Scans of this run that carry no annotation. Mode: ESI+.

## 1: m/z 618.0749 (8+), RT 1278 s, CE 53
764.2336	100
600.4091	97
707.2156	87
569.2553	84
676.3716	69
689.9343	65
676.2031	62
689.7935	60
657.5209	58
657.1872	53
706.7125	52
3305.2410	44
656.8522	43
788.2282	42

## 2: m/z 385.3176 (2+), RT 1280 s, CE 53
679.5098	100
340.2597	79
100.1123	62
210.1486	59
680.5138	51
209.1645	36
55.0544	27
340.7599	25
92.0586	22
227.1754	14
83.0857	14
182.1536	14
343.3052	13
111.0440	11

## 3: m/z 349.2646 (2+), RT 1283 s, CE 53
100.1123	100
340.2594	97
276.7278	74
210.1488	66
343.3058	56
55.0544	44
182.1542	38
349.2642	33
452.3573	29
128.0708	27
213.1779	26
277.2291	26
227.1753	25
340.7582	25

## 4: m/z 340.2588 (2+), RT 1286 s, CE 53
340.2593	100
100.1122	95
276.7278	85
210.1489	56
343.3065	43
213.1781	33
227.1753	33
182.1541	30
452.3596	30
277.2293	27
209.1649	24
83.0856	20
331.2540	19
82.0652	13

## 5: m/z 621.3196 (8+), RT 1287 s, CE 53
655.9508	100
656.1496	73
655.7546	66
764.3875	56
4069.2444	42
661.1541	40
4362.2705	40
618.9504	37
2603.0007	37
3746.1777	36
630.3347	35
778.3948	33
658.3481	33
655.5526	33

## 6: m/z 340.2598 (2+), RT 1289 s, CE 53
100.1122	100
340.2594	93
276.7278	76
210.1489	58
343.3065	49
227.1753	36
213.1780	33
182.1540	31
277.2292	29
452.3595	26
209.1649	24
331.2538	22
83.0856	20
111.0442	14

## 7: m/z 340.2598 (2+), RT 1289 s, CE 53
100.1122	100
340.2593	91
276.7277	78
210.1490	61
343.3065	50
227.1751	35
182.1539	35
277.2294	32
213.1778	28
209.1648	24
452.3593	24
83.0855	21
331.2538	17
111.0443	14

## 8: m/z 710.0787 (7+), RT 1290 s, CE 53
810.5837	100
655.9478	81
810.7522	81
655.7490	70
661.3514	55
655.5480	51
810.4185	48
830.9042	48
807.9138	42
831.4056	41
661.5514	36
811.0848	36
810.2493	34
831.9089	33

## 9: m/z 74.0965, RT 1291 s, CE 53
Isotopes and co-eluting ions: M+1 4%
74.0965	100

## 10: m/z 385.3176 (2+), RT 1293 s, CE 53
679.5112	100
340.2600	58
210.1494	43
100.1124	40
209.1649	31
340.7615	30
680.5157	30
55.0544	23
92.0584	18
276.7284	14
341.2623	12
182.1537	11
227.1748	11
343.3048	10

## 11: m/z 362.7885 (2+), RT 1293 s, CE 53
679.5086	100
100.1125	89
340.2604	85
210.1496	60
340.7614	56
209.1649	45
92.0584	43
276.7281	39
55.0544	36
680.5087	32
343.3066	31
182.1538	25
213.1783	25
82.0652	23

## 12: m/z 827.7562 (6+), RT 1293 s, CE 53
827.7562	100
825.2491	65
1069.7087	50
3116.4807	49
2137.5220	44
1185.6356	44
825.5923	44
491.0209	40

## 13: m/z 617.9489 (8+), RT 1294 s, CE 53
600.4097	100
569.2553	69
599.4030	66
788.2269	65
690.5101	65
689.9350	60
656.8574	59
774.6192	58
707.0457	58
788.0244	54
3411.4514	52
657.1837	48
675.8655	45
707.2157	45

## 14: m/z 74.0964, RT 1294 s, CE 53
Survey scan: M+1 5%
74.0965	100

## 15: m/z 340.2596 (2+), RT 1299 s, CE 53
340.2593	100
100.1122	90
276.7278	75
210.1489	52
343.3063	42
227.1753	32
182.1539	28
277.2292	27
213.1780	27
452.3591	25
209.1648	21
83.0856	18
331.2539	18
111.0442	14

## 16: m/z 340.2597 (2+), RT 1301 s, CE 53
100.1122	100
340.2593	95
276.7276	79
210.1489	57
343.3065	48
227.1751	38
277.2293	34
182.1539	33
213.1779	29
452.3589	27
209.1648	25
83.0856	21
331.2539	18
111.0441	16

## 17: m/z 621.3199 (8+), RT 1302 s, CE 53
655.7495	100
655.9453	82
661.5471	52
778.3896	48
656.1508	46
661.3503	42
4034.1345	39
655.5551	38
694.7914	38
778.8928	34
826.6724	32
635.5276	31
640.6110	30
661.7559	28

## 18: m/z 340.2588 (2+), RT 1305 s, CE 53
100.1122	100
340.2592	84
276.7276	83
210.1489	58
343.3063	47
227.1753	34
277.2292	33
182.1539	32
213.1779	27
452.3592	25
209.1649	25
83.0856	21
331.2538	21
111.0442	14

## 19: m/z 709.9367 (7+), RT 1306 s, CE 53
830.9072	100
810.4159	90
655.9455	90
811.0832	84
810.5815	77
655.7490	75
810.9189	61
661.1449	57
661.9491	55
707.6478	46
661.7443	46
661.5511	46
807.5826	42
831.4066	42

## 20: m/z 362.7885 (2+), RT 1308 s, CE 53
340.2596	100
679.5104	89
100.1124	87
210.1496	75
680.5163	50
55.0544	43
92.0579	43
209.1652	41
340.7604	39
276.7277	27
343.3058	23
227.1757	19
452.3568	17
210.1672	16

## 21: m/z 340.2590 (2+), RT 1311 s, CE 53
100.1122	100
340.2592	92
276.7276	69
210.1489	53
343.3063	46
227.1751	35
182.1537	29
213.1779	28
277.2291	27
452.3597	25
331.2537	24
209.1647	23
83.0856	20
111.0441	14

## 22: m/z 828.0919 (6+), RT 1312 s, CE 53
828.0924	100
825.4377	16
2717.9885	15
537.0023	14
803.7768	14
825.7390	13
815.9113	13
825.5855	12
1969.8789	12
777.2872	11

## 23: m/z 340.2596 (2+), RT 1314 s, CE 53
100.1122	100
340.2593	93
276.7278	82
210.1490	57
343.3064	42
227.1754	34
277.2295	32
182.1541	31
213.1780	26
452.3595	25
331.2536	21
209.1649	21
83.0856	19
55.0545	17

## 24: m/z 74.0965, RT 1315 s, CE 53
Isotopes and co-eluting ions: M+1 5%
74.0965	100

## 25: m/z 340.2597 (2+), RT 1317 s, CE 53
100.1122	100
340.2592	90
276.7278	86
210.1489	63
343.3065	48
227.1751	36
277.2293	33
182.1539	32
213.1781	29
452.3593	26
209.1648	25
331.2542	21
83.0856	20
111.0441	17

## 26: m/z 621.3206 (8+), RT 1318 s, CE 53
655.9499	100
655.7479	84
635.1257	49
778.8862	46
2777.4475	45
655.5449	44
694.7891	42
779.3937	40
2900.9731	40
1797.6714	38
656.1497	37
786.2435	36
922.4487	35
668.3386	34

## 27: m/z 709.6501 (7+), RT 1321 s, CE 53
810.7496	100
810.5826	99
655.7531	85
707.6475	80
810.9181	71
811.0831	64
656.1508	63
658.1428	62
707.3633	60
655.9514	60
831.4060	52
656.5508	51
661.5513	47
810.4235	45

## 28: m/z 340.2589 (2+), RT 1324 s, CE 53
340.2594	100
100.1122	98
276.7277	80
210.1490	50
343.3066	44
227.1752	37
213.1779	30
182.1540	28
452.3596	27
277.2290	26
331.2540	24
209.1649	24
83.0856	22
111.0442	13

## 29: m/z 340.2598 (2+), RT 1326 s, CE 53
100.1122	100
340.2595	95
276.7278	90
210.1490	61
343.3065	49
227.1754	35
277.2292	33
182.1540	32
452.3596	29
209.1650	25
213.1780	24
331.2538	22
83.0856	18
111.0443	16

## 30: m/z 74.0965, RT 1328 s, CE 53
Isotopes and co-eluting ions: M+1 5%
74.0965	100

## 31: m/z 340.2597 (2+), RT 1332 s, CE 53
100.1122	100
340.2594	79
276.7279	75
210.1491	59
343.3065	47
227.1753	31
277.2295	29
182.1540	29
452.3597	27
209.1648	24
213.1780	23
83.0856	21
331.2539	18
111.0442	14

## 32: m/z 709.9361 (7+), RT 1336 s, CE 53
810.7486	100
810.5811	86
807.9160	85
655.9518	53
810.9158	52
656.1525	52
707.6541	42
806.2433	38
661.5532	36
831.4080	32
4546.8936	32
4334.1812	32
807.4209	31
657.9381	31

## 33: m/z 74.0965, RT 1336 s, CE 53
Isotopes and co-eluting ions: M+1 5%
74.0965	100

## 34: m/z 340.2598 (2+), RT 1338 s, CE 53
340.2593	100
100.1122	99
276.7277	81
210.1490	59
343.3064	47
227.1752	36
182.1540	33
213.1780	30
277.2291	28
452.3596	28
209.1648	24
331.2538	24
83.0856	20
111.0441	15

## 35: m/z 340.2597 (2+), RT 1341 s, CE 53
100.1122	100
340.2592	98
276.7277	87
210.1489	60
343.3062	47
227.1753	37
277.2292	35
182.1541	30
452.3592	29
213.1779	28
209.1648	25
331.2539	25
83.0856	21
111.0442	14

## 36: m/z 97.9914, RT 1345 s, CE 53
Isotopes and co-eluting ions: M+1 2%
56.9650	100
97.9916	7
81.0449	5
82.0652	3

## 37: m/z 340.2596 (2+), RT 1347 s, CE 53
100.1122	100
340.2594	76
276.7277	70
210.1490	53
343.3065	42
227.1752	32
182.1539	31
277.2294	27
213.1779	25
452.3589	24
209.1649	21
83.0856	19
331.2538	16
111.0441	13

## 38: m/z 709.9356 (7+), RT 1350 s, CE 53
655.7491	100
810.5848	93
707.0771	80
831.4059	79
655.9524	79
810.9200	71
810.7522	71
656.3502	68
807.5770	59
805.9207	57
830.8994	56
707.6476	53
661.5469	52
807.9330	47

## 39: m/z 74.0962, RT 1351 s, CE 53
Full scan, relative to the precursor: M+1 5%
74.0965	100
58.0653	1

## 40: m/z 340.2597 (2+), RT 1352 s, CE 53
340.2593	100
100.1122	98
276.7277	81
210.1489	56
343.3062	50
227.1751	35
182.1539	32
209.1647	26
277.2292	26
213.1779	26
331.2540	24
452.3590	23
83.0855	19
111.0441	14

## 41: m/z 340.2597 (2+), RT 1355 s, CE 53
100.1122	100
340.2593	98
276.7276	83
210.1490	52
343.3064	48
227.1752	39
277.2293	36
182.1539	31
213.1780	29
452.3593	26
209.1647	23
331.2538	21
83.0856	19
111.0442	15

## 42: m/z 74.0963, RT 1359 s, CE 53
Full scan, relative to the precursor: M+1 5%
74.0965	100

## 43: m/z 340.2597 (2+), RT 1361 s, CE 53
100.1122	100
340.2594	83
276.7278	76
210.1490	55
343.3064	44
227.1752	36
182.1540	28
277.2294	28
209.1648	26
452.3594	25
213.1779	25
331.2540	19
83.0856	17
111.0442	13

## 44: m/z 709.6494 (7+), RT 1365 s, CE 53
830.9133	100
655.9538	99
661.3506	80
655.5492	59
831.4051	59
811.2506	53
656.1481	52
810.7446	49
810.5930	46
810.9058	44
707.3587	43
792.4173	42
4841.3423	42
779.7382	38

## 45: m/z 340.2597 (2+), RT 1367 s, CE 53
100.1122	100
340.2593	99
276.7277	88
210.1490	57
343.3065	47
227.1750	35
182.1539	35
277.2295	29
213.1779	28
452.3597	26
209.1649	24
331.2539	23
83.0856	21
111.0442	12

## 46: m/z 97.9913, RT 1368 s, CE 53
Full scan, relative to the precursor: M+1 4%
56.9650	100
97.9915	7
81.0449	4
80.9314	3

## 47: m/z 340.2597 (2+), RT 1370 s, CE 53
100.1122	100
340.2594	99
276.7277	79
210.1490	56
343.3065	45
182.1540	36
227.1752	34
277.2290	32
452.3591	27
213.1781	26
209.1648	25
83.0855	19
331.2537	19
111.0442	15

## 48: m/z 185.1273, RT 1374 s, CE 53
75.0757	100
185.1273	63
64.0503	39
122.0846	32
86.0965	13
138.1056	11
167.1040	11
124.9999	9
98.9845	8
149.1324	4
60.0809	4
77.0913	4
71.0731	4
69.0700	4

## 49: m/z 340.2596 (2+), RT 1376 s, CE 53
100.1122	100
340.2593	86
276.7278	72
210.1490	53
343.3064	45
227.1750	31
182.1540	30
277.2296	28
213.1781	24
209.1649	23
452.3597	20
83.0856	19
331.2542	16
111.0443	16

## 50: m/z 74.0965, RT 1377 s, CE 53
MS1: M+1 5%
74.0965	100

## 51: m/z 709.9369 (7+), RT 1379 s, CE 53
655.9497	100
810.7502	83
810.5863	83
655.7485	81
807.7513	70
655.5463	69
830.9073	68
810.4168	66
811.0809	60
661.5517	56
656.1511	56
658.1412	54
694.9355	51
810.9171	47

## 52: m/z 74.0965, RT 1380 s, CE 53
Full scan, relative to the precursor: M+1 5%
74.0965	100

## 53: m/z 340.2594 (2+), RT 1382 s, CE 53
340.2593	100
100.1122	89
276.7278	80
210.1491	55
343.3065	46
227.1753	33
452.3598	29
277.2293	28
182.1540	28
213.1781	26
331.2542	22
209.1650	21
83.0856	20
111.0441	14

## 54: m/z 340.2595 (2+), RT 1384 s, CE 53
340.2592	100
100.1122	88
276.7277	79
210.1490	52
343.3065	44
227.1753	33
277.2291	28
182.1539	26
452.3598	25
213.1779	24
209.1647	21
55.0545	20
331.2539	19
83.0856	19

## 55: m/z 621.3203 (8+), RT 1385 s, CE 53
349.2294	100
655.7504	62
658.1422	48
655.5446	37
2411.3992	36
655.9465	34
658.5362	31
1234.8523	30
789.2295	29
635.7241	28
661.3473	27
656.3515	25
944.3997	24
368.1957	22

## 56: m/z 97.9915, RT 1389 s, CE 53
56.9650	100
97.9916	7
81.0447	4
80.9313	3

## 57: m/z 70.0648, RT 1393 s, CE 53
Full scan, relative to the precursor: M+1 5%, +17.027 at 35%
55.0545	100
57.0575	86
56.0497	14
53.0387	6
61.0010	5
52.7411	4
61.4646	4

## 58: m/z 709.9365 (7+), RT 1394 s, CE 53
655.7473	100
655.9493	71
807.7431	61
810.7532	59
811.0847	59
656.1493	53
707.2192	50
656.3542	49
831.4048	49
661.7515	43
657.9459	43
830.9001	40
690.7905	39
709.9385	35

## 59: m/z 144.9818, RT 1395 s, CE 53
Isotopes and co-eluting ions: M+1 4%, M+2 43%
121.9663	100
62.9292	90
144.9822	62
103.9556	12

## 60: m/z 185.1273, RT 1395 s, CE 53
75.0757	100
185.1273	65
64.0502	38
122.0845	31
138.1055	12
167.1038	11
86.0965	4
120.0948	4
77.0913	3

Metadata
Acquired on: Thermo Q Exactive Orbitrap
Study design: Ovarian cancer cell lines OVCAR-5 and CaOV3 and their carboplatin-resistant derivatives were compared by untargeted metabolomics to find features of chemoresistance. Media-only controls, extraction blanks and pooled QCs were also run.
Method: MS/MS positive mode
Run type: pooled QC
This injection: chromatography: HILIC; SeQuant ZIC-pHILIC (150 x 4.2 mm, 5 um); material: Cultured cells
Dataset: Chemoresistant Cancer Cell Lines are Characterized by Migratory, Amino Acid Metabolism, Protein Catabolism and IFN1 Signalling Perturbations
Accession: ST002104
